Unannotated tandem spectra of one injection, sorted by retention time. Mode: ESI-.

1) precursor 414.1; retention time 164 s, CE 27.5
355.0 (999), 338.1 (336), 396.1 (62), 282.1 (37)

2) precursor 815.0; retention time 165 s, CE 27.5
400.2 (999), 414.1 (990), 338.1 (372), 383.2 (140), 355.1 (132), 294.0 (61)

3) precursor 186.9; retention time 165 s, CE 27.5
186.9 (999), 106.9 (399), 79.8 (210), 80.9 (191), 125.1 (15)

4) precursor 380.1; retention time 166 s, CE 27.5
363.0 (999), 362.2 (207), 335.0 (175), 364.2 (89)

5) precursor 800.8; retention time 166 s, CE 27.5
400.1 (999), 784.2 (220), 378.2 (98), 783.5 (74), 782.2 (73), 383.1 (58), 791.1 (45), 728.1 (43), 767.4 (37), 766.5 (33), 422.2 (32)

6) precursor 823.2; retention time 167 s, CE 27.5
806.2 (999), 422.2 (514), 400.1 (432), 789.2 (318), 405.2 (119), 807.3 (71), 383.1 (43)

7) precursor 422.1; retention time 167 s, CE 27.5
405.0 (999), 406.2 (95), 378.0 (56)

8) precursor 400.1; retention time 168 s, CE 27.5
192.0 (999), 383.1 (855), 207.1 (448), 190.1 (203)

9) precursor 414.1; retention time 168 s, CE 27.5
355.1 (999), 338.0 (407), 397.2 (114), 396.2 (98), 340.8 (50), 282.0 (46), 356.1 (43)

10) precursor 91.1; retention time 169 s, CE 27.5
90.9 (999), 71.0 (80), 58.9 (40), 89.1 (28)

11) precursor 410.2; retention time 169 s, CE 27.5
392.1 (999), 281.1 (884), 263.1 (424), 128.0 (209), 393.1 (140), 282.3 (115), 219.2 (88), 264.2 (59), 366.2 (54), 348.3 (39)

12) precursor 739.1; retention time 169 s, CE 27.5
721.0 (999), 708.1 (870), 730.0 (635), 709.1 (220), 699.2 (182), 722.0 (149), 710.3 (126), 515.2 (124), 516.3 (85), 514.2 (83), 717.2 (79), 636.9 (60), 646.1 (59), 615.2 (54), 716.6 (47), 647.0 (44), 711.3 (43), 674.6 (41), 731.1 (41), 666.3 (35)

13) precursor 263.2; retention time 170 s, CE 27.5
98.0 (999), 115.9 (635), 142.0 (373), 178.1 (162), 244.1 (160), 218.9 (139), 188.1 (127), 114.9 (123), 98.9 (76), 193.0 (73), 179.1 (61), 220.0 (57), 221.0 (53), 241.2 (49), 100.0 (42), 191.0 (40), 139.1 (38), 189.0 (35), 201.0 (32), 245.2 (32), 206.7 (32), 234.2 (31), 232.1 (31)

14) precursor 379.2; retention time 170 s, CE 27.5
217.1 (999), 218.1 (98), 361.1 (88), 334.1 (76), 363.1 (56), 335.1 (35)

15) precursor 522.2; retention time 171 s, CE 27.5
342.1 (999), 220.0 (82), 504.2 (46), 324.0 (46), 502.9 (41)

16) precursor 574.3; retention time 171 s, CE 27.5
352.2 (999)

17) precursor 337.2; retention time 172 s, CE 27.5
257.2 (999), 96.8 (146), 258.1 (123), 294.0 (121), 319.2 (76), 293.1 (58)

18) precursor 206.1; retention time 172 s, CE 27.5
161.9 (999), 161.0 (42)

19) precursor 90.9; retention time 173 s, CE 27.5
91.0 (999), 71.0 (69), 59.0 (41), 89.0 (36)

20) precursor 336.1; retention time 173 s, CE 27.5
256.0 (999), 257.1 (162)

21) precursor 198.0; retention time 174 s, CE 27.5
181.1 (999)

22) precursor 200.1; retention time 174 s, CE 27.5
183.0 (999), 182.0 (176)

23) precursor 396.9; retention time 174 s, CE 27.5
198.0 (999)

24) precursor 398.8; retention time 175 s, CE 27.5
198.0 (999), 199.0 (857), 200.0 (178)

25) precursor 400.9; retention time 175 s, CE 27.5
200.0 (999), 199.0 (842), 198.0 (801), 201.0 (742), 383.2 (90), 192.0 (64), 382.4 (39)

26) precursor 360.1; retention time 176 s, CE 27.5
269.9 (999), 312.0 (508), 198.0 (220), 300.1 (49), 342.2 (34)

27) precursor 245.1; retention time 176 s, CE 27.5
201.1 (999)

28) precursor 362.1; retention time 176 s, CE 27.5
272.0 (999), 314.2 (566), 271.0 (479), 313.1 (265), 200.1 (237), 270.0 (173), 199.0 (77), 312.3 (57), 344.1 (51), 197.9 (47), 302.1 (45), 301.0 (31), 343.0 (31)

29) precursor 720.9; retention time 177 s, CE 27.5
360.1 (999), 270.0 (276), 312.1 (119)

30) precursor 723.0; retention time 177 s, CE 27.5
360.0 (999), 361.0 (551), 270.0 (239), 312.0 (100), 271.0 (93), 362.1 (58), 313.1 (38), 710.0 (32)

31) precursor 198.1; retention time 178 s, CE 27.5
180.9 (999), 182.1 (51), 165.1 (41)

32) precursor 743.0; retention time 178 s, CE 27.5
653.1 (999), 581.0 (454), 563.1 (193), 491.0 (83), 360.0 (68), 292.1 (61), 270.0 (60), 582.1 (52), 654.1 (41), 312.1 (33), 419.1 (32)

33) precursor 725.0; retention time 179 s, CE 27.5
362.0 (999), 360.0 (772), 361.1 (585), 363.1 (468), 272.0 (228), 270.0 (187), 314.2 (115), 271.1 (113), 312.2 (65), 273.0 (64), 313.1 (50), 665.5 (46), 315.1 (44), 704.2 (30)

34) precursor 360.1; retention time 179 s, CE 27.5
269.9 (999), 312.0 (375), 198.1 (204), 342.1 (65), 324.2 (62), 300.1 (54)

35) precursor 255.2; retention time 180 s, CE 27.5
240.0 (999), 212.1 (273), 241.1 (150), 255.1 (92), 211.1 (47), 213.1 (36)

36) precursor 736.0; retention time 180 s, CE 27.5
360.0 (999), 270.1 (219), 312.1 (90), 624.4 (83)

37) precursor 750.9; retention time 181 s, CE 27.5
375.1 (999), 255.2 (378)

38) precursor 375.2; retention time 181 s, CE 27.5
255.0 (999), 241.1 (49)

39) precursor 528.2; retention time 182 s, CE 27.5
366.1 (999), 334.1 (328), 367.1 (194), 390.1 (61), 335.1 (55), 348.2 (34)

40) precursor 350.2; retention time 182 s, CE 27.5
306.1 (999), 307.2 (43), 332.1 (38)

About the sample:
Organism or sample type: Rattus norvegicus
Instrument: Thermo Q Exactive Orbitrap
Preparation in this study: Brain hemisphere flash frozen in liquid nitrogen; reversed phase ACE Excel 2 C18-PFP column (100 x 2.1 mm, 2 um); Thermo Q Exactive Orbitrap, positive and negative modes.
Run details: material: brain tissue; method: negative mode, reversed phase C18-PFP; chromatography: Reversed phase; ACE Excel 2 C18-PFP (100 x 2.1mm, 2um)
Title: Cocaine administration and withdrawal
Repository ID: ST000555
